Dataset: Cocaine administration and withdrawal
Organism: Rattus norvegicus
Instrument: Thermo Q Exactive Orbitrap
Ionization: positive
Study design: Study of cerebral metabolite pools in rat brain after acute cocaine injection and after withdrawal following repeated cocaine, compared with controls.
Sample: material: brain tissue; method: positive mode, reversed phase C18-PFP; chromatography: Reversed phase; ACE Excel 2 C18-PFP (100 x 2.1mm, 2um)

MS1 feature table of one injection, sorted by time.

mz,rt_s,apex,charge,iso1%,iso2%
734.7,187,2.2e4,-,-,-
649.3,187,7.1e4,-,-,-
993.1,187,6.6e4,1,22,-
810.4,187,6.1e4,-,-,-
726.9,187,5.9e4,1,69,-
304.2,187,4.0e4,-,-,-
570.4,187,3.9e4,-,-,-
695.1,187,3.9e4,-,-,-
931.5,187,3.3e4,-,-,-
825.4,187,3.3e4,-,-,-
347.3,187,3.1e4,-,-,-
654.1,187,2.8e4,1,53,-
697.8,187,2.6e4,-,-,-
857.7,187,2.3e4,-,-,-
681.1,187,2.3e4,-,-,-
838.0,187,2.3e4,-,-,-
849.6,187,2.3e4,-,-,-
751.6,188,8.0e4,-,-,-
771.3,188,3.9e4,-,-,-
188.1,188,3.8e4,-,-,-
346.2,188,3.5e4,-,-,-
809.3,188,2.5e4,-,-,-
817.2,188,2.3e4,-,-,-
757.3,188,7.2e4,-,-,-
506.3,188,2.9e4,-,-,-
802.8,188,2.5e4,-,-,-
763.9,188,2.4e4,-,-,-
597.0,188,7.8e4,-,-,-
830.0,188,2.8e4,-,-,-
618.1,188,2.6e4,-,-,-
748.6,188,2.5e4,-,-,-
895.5,189,7.6e4,1,29,18
594.3,189,5.6e4,1,34,-
960.4,189,2.8e4,-,-,-
540.3,189,2.5e4,-,-,-
959.8,189,5.5e4,-,-,-
228.1,189,3.6e4,-,-,-
216.2,189,3.3e4,-,-,-
307.3,189,3.0e4,-,-,-
959.0,189,2.4e4,-,-,-
736.6,190,2.5e4,-,-,-
583.4,190,4.4e4,-,-,-
359.2,190,3.5e4,-,-,-
769.1,190,2.9e4,-,-,-
525.4,190,3.5e4,1,35,-
901.6,191,5.6e4,-,-,-
815.6,191,3.7e4,-,-,-
176.1,191,3.4e4,-,-,-
503.3,191,3.2e4,1,39,-
816.3,191,2.6e4,-,-,-
826.8,191,2.4e4,1,58,-
601.7,191,9.2e4,1,27,26
361.2,191,4.0e4,-,-,-
378.0,191,3.6e4,1,41,25
362.2,191,3.6e4,-,-,-
915.4,191,2.8e4,-,-,-
785.4,192,5.0e4,1,59,-
232.1,192,2.9e4,-,-,-
698.0,192,2.4e4,-,-,-
730.5,192,2.3e4,-,-,-
719.6,192,8.8e4,1,22,-
718.6,192,7.4e4,-,-,-
698.7,192,3.0e4,-,-,-
731.7,192,2.7e4,-,-,-
250.1,192,2.6e4,-,-,-
370.3,192,2.4e4,-,-,-
496.2,193,4.2e4,1,39,18
705.8,193,3.1e4,-,-,-
604.4,193,2.6e4,-,-,-
723.5,193,2.3e4,-,-,-
495.2,193,4.0e4,-,-,-
714.3,193,2.5e4,-,-,-
705.2,193,2.5e4,-,-,-
599.3,194,7.2e4,-,-,-
315.2,194,6.2e4,-,-,-
316.2,194,4.2e4,-,-,-
790.7,194,4.1e4,-,-,-
729.8,194,3.1e4,-,-,-
632.9,194,2.4e4,-,-,-
204.2,194,4.9e4,-,-,-
892.6,194,3.3e4,1,66,-
995.1,194,6.9e4,-,-,-
550.2,194,2.7e4,1,41,-
88.2,194,2.4e4,-,-,-
194.0,195,8.4e4,-,-,-
177.0,195,4.5e4,-,-,-
638.4,195,4.1e4,-,-,-
328.3,195,3.6e4,1,37,-
192.2,195,3.3e4,-,-,-
754.1,195,2.7e4,-,-,-
688.7,195,2.6e4,-,-,-
861.3,195,4.0e4,-,-,-
860.4,195,2.8e4,-,-,-
295.2,195,2.8e4,-,-,-
296.2,195,2.2e4,-,-,-
248.0,196,9.6e4,1,29,-
730.9,196,2.3e4,-,-,-
212.9,196,5.4e4,-,-,-
247.2,196,2.2e4,-,-,-
744.1,197,3.6e4,-,-,-
